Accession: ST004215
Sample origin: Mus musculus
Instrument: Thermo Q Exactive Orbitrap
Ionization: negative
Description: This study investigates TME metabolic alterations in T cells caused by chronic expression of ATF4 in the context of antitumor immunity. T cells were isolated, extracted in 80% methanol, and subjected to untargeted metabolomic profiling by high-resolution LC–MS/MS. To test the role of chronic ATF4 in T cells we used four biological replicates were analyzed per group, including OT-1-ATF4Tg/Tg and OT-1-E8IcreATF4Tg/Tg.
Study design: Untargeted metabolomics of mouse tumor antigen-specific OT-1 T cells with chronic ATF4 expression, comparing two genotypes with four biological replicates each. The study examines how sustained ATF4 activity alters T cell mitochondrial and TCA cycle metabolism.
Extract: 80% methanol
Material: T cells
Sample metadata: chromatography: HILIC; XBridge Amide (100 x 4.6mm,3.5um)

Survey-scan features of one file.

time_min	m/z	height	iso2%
9.78	173.004	2.3e4	-
9.78	220.971	2.3e4	-
9.78	257.078	2.1e4	-
9.81	130.091	2.1e5	-
9.81	283.264	1.7e5	-
9.81	212.054	1.6e5	-
9.81	228.028	1.5e5	-
9.81	188.009	8.6e4	-
9.81	261.109	4.9e4	-
9.81	154.062	4.4e4	-
9.81	293.176	3.8e4	-
9.81	195.114	3.8e4	-
9.81	62.021	3.6e4	-
9.81	101.061	3.4e4	-
9.81	295.140	2.7e4	-
9.81	82.030	2.6e4	-
9.81	203.104	2.4e4	-
9.81	161.973	2.4e4	-
9.81	156.103	2.3e4	-
9.84	147.038	1.1e5	-
9.84	220.083	7.6e4	-
9.84	320.092	7.5e4	-
9.84	275.054	7.0e4	-
9.84	146.981	6.8e4	-
9.84	130.077	5.5e4	-
9.84	157.123	4.2e4	-
9.84	227.005	2.9e4	-
9.84	267.072	2.9e4	-
9.84	175.073	2.8e4	-
9.84	204.989	2.8e4	-
9.84	88.063	2.6e4	-
9.84	143.108	2.6e4	-
9.84	130.011	2.4e4	-
9.84	129.895	2.2e4	-
9.86	130.062	2.5e5	-
9.86	130.047	1.3e5	-
9.86	664.119	8.8e4	-
9.86	85.030	7.7e4	-
9.86	243.062	6.8e4	-
9.86	203.983	6.6e4	-
9.86	378.098	3.8e4	-
9.86	128.019	3.4e4	-
9.86	207.051	3.3e4	-
9.86	178.062	2.1e4	-
9.89	89.002	1.8e5	-
9.89	116.044	4.3e4	-
9.89	169.992	2.4e4	-
9.89	88.018	2.2e4	-
9.92	128.072	1.9e5	-
9.92	89.034	1.2e5	-
9.92	221.067	7.9e4	-
9.92	111.009	7.5e4	-
9.92	171.103	7.0e4	-
9.92	104.043	3.8e4	-
9.95	133.054	2.5e5	-
9.95	126.056	6.6e4	-
9.95	167.046	4.8e4	-
9.95	220.119	3.1e4	-
9.95	144.042	2.9e4	-
9.98	267.035	4.2e5	-
9.98	249.055	8.1e4	-
9.98	253.050	6.0e4	-
9.98	190.973	5.3e4	-
9.98	152.002	4.3e4	-
9.98	169.098	3.5e4	-
9.98	236.999	3.0e4	-
9.98	260.112	2.8e4	-
10.00	304.992	2.8e5	-
10.00	133.005	2.0e5	-
10.00	133.025	1.8e5	-
10.00	133.003	1.6e5	-
10.00	215.017	1.5e5	-
10.00	206.947	5.3e4	-
10.00	145.087	4.5e4	-
10.00	160.040	4.5e4	-
10.00	268.947	4.1e4	-
10.00	364.929	2.7e4	-
10.03	289.018	4.2e5	-
10.03	133.032	2.1e5	-
10.03	89.034	1.1e5	-
10.03	252.973	6.7e4	-
10.03	115.000	5.4e4	-
10.03	117.008	3.6e4	-
10.03	326.974	3.5e4	-
10.03	158.061	3.1e4	-
10.03	170.083	2.2e4	-
10.06	199.109	1.2e5	-
10.06	116.068	8.4e4	-
10.06	228.929	5.3e4	-
10.06	156.998	4.0e4	-
10.06	154.087	4.0e4	-
10.06	193.035	2.4e4	-
10.09	89.022	4.0e5	-
10.09	89.048	1.7e5	-
10.09	123.028	1.2e5	-
10.09	216.028	5.2e4	-
10.09	200.054	5.1e4	-
10.09	190.051	3.5e4	-
10.09	116.106	3.2e4	-
10.09	214.145	2.4e4	-
10.12	89.015	1.1e5	-
10.12	96.009	4.4e4	-
10.15	130.092	2.5e5	-
10.15	133.000	1.3e5	-
10.15	231.032	9.8e4	-
10.15	211.109	5.8e4	-
10.15	150.039	5.1e4	-
10.15	144.078	4.4e4	-
10.15	257.114	4.1e4	-
10.15	156.001	4.0e4	-
10.15	115.008	3.3e4	-
10.17	133.007	3.6e5	-
10.17	133.057	2.9e5	-
10.17	133.024	1.7e5	-
10.17	132.855	1.5e5	-
10.17	172.002	1.4e5	-
10.17	132.993	5.7e4	-
10.17	77.016	5.4e4	-
10.17	167.035	5.1e4	-
10.17	193.098	4.0e4	-
10.17	185.118	3.8e4	-
10.17	403.555	3.6e4	-
10.17	230.035	3.4e4	-
10.17	267.233	3.0e4	-
10.20	267.036	3.8e5	-
10.20	89.014	8.5e4	-
10.20	478.053	7.5e4	-
10.20	302.049	6.9e4	-
10.20	226.120	6.8e4	-
10.20	127.996	6.2e4	-
10.20	225.124	6.2e4	-
10.20	230.991	5.1e4	-
10.20	284.267	4.8e4	-
10.20	132.693	3.9e4	-
10.20	130.076	3.7e4	-
10.20	179.083	3.5e4	-
10.20	100.040	3.2e4	-
10.20	203.083	3.2e4	-
10.20	201.088	3.2e4	-
10.20	255.135	2.6e4	-
10.20	74.008	2.4e4	-
10.20	80.975	2.2e4	-
10.23	133.021	3.6e5	-
10.23	133.055	3.3e5	-
10.23	132.972	3.1e5	-
10.23	132.852	3.0e5	-
10.23	274.025	1.6e5	-
10.23	89.047	1.5e5	-
10.23	72.993	1.3e5	-
10.23	241.217	9.5e4	-
10.23	440.098	9.3e4	-
10.23	326.111	7.0e4	-
10.23	88.012	5.0e4	-
10.23	243.098	4.5e4	-
10.23	152.035	3.8e4	-
10.23	237.061	3.7e4	-
10.23	401.130	3.4e4	-
10.23	159.010	3.4e4	-
10.26	308.992	4.4e5	-
10.26	146.040	3.8e5	-
10.26	613.163	3.2e5	-
10.26	344.033	3.2e5	-
10.26	132.998	2.3e5	-
10.26	651.118	1.3e5	-
10.26	318.023	7.7e4	-
10.26	129.032	7.1e4	-
10.26	269.248	6.7e4	-
10.26	185.093	6.5e4	-
10.26	120.067	5.6e4	-
10.26	125.044	3.4e4	-
10.26	233.155	3.4e4	-
10.26	329.062	3.1e4	-
10.26	190.108	2.8e4	-
10.29	130.083	2.3e5	-
10.29	308.081	1.9e5	-
10.29	146.231	1.7e5	-
10.29	233.104	1.1e5	-
10.29	306.095	1.1e5	-
10.29	236.988	8.5e4	-
10.29	199.001	6.3e4	-
10.29	78.035	4.3e4	-
10.29	131.060	3.8e4	-
10.29	305.513	3.5e4	-
10.29	85.066	2.4e4	-
10.29	74.092	2.1e4	-
10.31	156.028	1.7e5	-
10.31	145.860	1.4e5	-
10.31	131.084	1.3e5	-
10.31	143.071	8.6e4	-
10.31	497.093	3.8e4	-
10.31	123.902	3.1e4	-
10.31	303.083	3.0e4	-
10.31	295.140	2.7e4	-
10.31	74.042	2.6e4	-
10.31	476.114	2.6e4	-
10.31	60.020	2.6e4	-
10.34	146.026	1.1e5	-
10.34	130.106	5.7e4	-
10.34	513.067	5.5e4	-
10.34	259.034	5.0e4	-
10.34	279.035	4.0e4	-
10.34	94.972	3.8e4	-
10.34	90.019	3.2e4	-
10.34	203.104	3.0e4	-
10.37	130.059	3.2e5	-
10.37	328.058	3.0e5	-
10.37	491.085	1.5e5	-
10.37	635.145	9.7e4	-
10.37	164.039	6.8e4	-
10.37	345.036	5.6e4	-
10.37	76.521	3.5e4	-
10.40	168.028	2.2e5	-
10.40	89.003	1.5e5	-
10.40	146.037	1.3e5	-
10.40	146.095	1.1e5	-
10.40	128.031	1.1e5	-
10.40	272.088	6.5e4	-
10.40	229.083	5.3e4	-
10.40	160.040	4.0e4	-
10.40	200.140	3.8e4	-
10.40	69.009	3.2e4	-
10.40	112.015	2.6e4	-
10.40	242.220	2.3e4	-
10.40	198.150	2.2e4	-
10.42	102.056	3.0e5	-
10.42	293.099	2.2e5	-
10.42	147.043	2.1e5	-
10.42	122.033	1.5e5	-
10.42	210.088	1.2e5	-
10.42	475.112	1.1e5	-
10.42	563.180	5.1e4	-
10.42	143.046	4.5e4	-
10.42	228.064	4.0e4	-
10.42	139.015	4.0e4	-
10.42	145.041	3.6e4	-
10.42	128.019	2.5e4	-
10.42	337.063	2.5e4	-
10.42	82.030	2.2e4	-
10.45	228.049	4.1e5	-
10.45	165.075	3.7e5	-
10.45	331.055	3.6e5	-
10.45	315.081	2.8e5	-
10.45	244.023	2.7e5	-
10.45	146.051	2.6e5	-
10.45	117.056	2.5e5	-
10.45	130.083	2.2e5	-
10.45	146.093	1.8e5	-
10.45	146.054	1.7e5	-
10.45	184.002	1.4e5	-
10.45	191.020	1.1e5	-
10.45	128.031	1.1e5	-
10.45	403.149	9.8e4	-
10.45	204.004	9.5e4	-
10.45	149.009	9.1e4	-
10.45	146.059	6.9e4	-
10.45	353.037	5.4e4	-
10.45	266.005	5.3e4	-
10.45	146.082	4.1e4	-
10.45	195.087	4.1e4	-
10.45	116.105	4.0e4	-
10.45	154.087	3.7e4	-
10.45	169.992	3.5e4	-
10.45	281.979	3.1e4	-
10.45	180.078	3.0e4	-
10.45	206.002	2.5e4	-
10.45	124.003	2.4e4	-
10.45	199.170	2.2e4	-
10.48	89.047	1.9e5	-
10.48	219.978	7.3e4	-
10.48	144.041	2.9e4	-
10.48	116.057	2.2e4	-
10.51	89.022	3.5e5	-
10.51	125.036	2.0e5	-
10.51	301.065	8.8e4	-
10.51	317.039	8.7e4	-
10.51	112.004	3.2e4	-
10.51	143.108	2.2e4	-
10.54	382.550	3.6e5	-
10.54	129.019	3.2e5	-
10.54	156.998	4.8e4	-
10.54	132.013	3.8e4	-
10.54	118.999	3.1e4	-
10.54	200.129	2.8e4	-
10.54	175.072	2.2e4	-
10.56	127.051	2.5e5	-
10.56	134.895	1.5e5	-
10.56	175.036	7.3e4	-
10.56	136.892	5.9e4	-
10.56	212.104	4.6e4	-
10.56	227.065	3.7e4	-
10.56	100.040	3.7e4	-
10.56	293.176	3.6e4	-
10.56	132.047	3.4e4	-
10.56	241.012	3.2e4	-
10.56	184.038	2.4e4	-
10.56	192.088	2.2e4	-
10.59	130.059	3.4e5	-
10.59	89.034	1.2e5	-
10.59	116.076	8.8e4	-
10.59	145.014	7.9e4	-
10.59	130.104	6.6e4	-
10.59	189.989	6.1e4	-
10.59	149.047	5.2e4	-
10.59	134.054	2.7e4	-
10.59	138.056	2.6e4	-
10.59	168.067	2.6e4	-
10.59	232.082	2.4e4	-
10.59	90.019	2.2e4	-
10.62	558.066	3.9e5	-
10.62	242.080	1.3e5	-
10.62	89.048	1.3e5	-
10.62	292.072	9.7e4	-
10.62	251.989	4.3e4	-
10.62	112.052	3.5e4	-
10.62	361.138	3.4e4	-
10.62	161.994	3.3e4	-
10.62	205.073	2.7e4	-
10.65	124.007	2.3e5	-
10.65	132.025	1.1e5	-
10.65	389.133	5.3e4	-
10.65	132.037	4.1e4	-
10.65	135.030	4.1e4	-
10.65	132.071	3.7e4	-
10.65	125.024	3.3e4	-
10.65	132.038	3.1e4	-
10.65	257.114	3.1e4	-
10.65	241.181	2.7e4	-
10.68	303.023	1.2e5	-
10.68	287.050	1.1e5	-
10.68	214.033	1.1e5	-
10.68	101.035	9.4e4	-
10.68	383.115	6.6e4	-
10.68	133.027	6.0e4	-
10.68	230.007	5.9e4	-
10.68	130.129	5.7e4	-
10.68	99.009	4.9e4	-
10.68	127.997	4.2e4	-
10.68	177.968	4.1e4	-
10.68	133.075	3.7e4	-
10.68	275.029	3.3e4	-
10.68	717.304	2.7e4	-
10.71	89.044	7.7e4	-
10.71	246.042	7.6e4	-
10.71	116.068	7.2e4	-
10.71	559.069	6.7e4	-
10.71	286.066	6.6e4	-
10.71	302.040	5.9e4	-
10.71	132.189	5.4e4	-
10.71	131.989	5.0e4	-
10.71	131.093	5.0e4	-
10.71	130.079	4.1e4	-
10.71	131.005	3.8e4	-
10.71	129.933	3.7e4	-
10.71	131.870	3.1e4	-
10.71	184.061	2.9e4	-
10.71	173.118	2.1e4	-
10.73	186.038	1.5e5	-
10.73	205.963	4.2e4	-
10.73	274.044	4.0e4	-
10.73	131.203	3.5e4	-
10.73	130.888	3.1e4	-
10.73	148.033	2.3e4	-
10.76	202.012	1.5e5	-
10.76	95.025	1.4e5	-
10.76	167.023	9.7e4	-
10.76	263.099	8.7e4	-
10.76	72.009	8.4e4	-
10.76	189.005	7.4e4	-
10.76	204.979	6.3e4	-
10.76	228.064	3.5e4	-
10.76	106.039	3.4e4	-
10.76	116.078	2.9e4	-
10.76	236.088	2.9e4	-
10.79	130.051	5.0e5	-
10.79	213.049	2.3e5	-
10.79	132.043	8.8e4	-
10.79	301.056	5.9e4	-
10.79	285.082	5.3e4	-
10.79	258.070	4.6e4	-
10.79	156.997	4.2e4	-
10.79	717.805	3.8e4	-
10.79	90.026	3.2e4	-
10.79	206.976	3.1e4	-
10.79	132.974	2.7e4	-
10.82	373.100	1.8e5	-
10.82	229.023	1.7e5	-
10.82	89.015	1.0e5	-
10.82	166.014	2.6e4	-
10.82	180.042	2.1e4	-
10.82	141.056	2.1e4	-
10.85	61.988	8.9e4	-
10.85	115.077	2.8e4	-
10.87	130.096	6.2e4	-
10.87	636.046	3.9e4	-
10.87	218.103	3.3e4	-
10.87	296.052	2.5e4	-
10.87	191.002	2.3e4	-
10.87	162.031	2.1e4	-
10.90	88.988	1.2e5	-
10.90	112.937	1.1e5	-
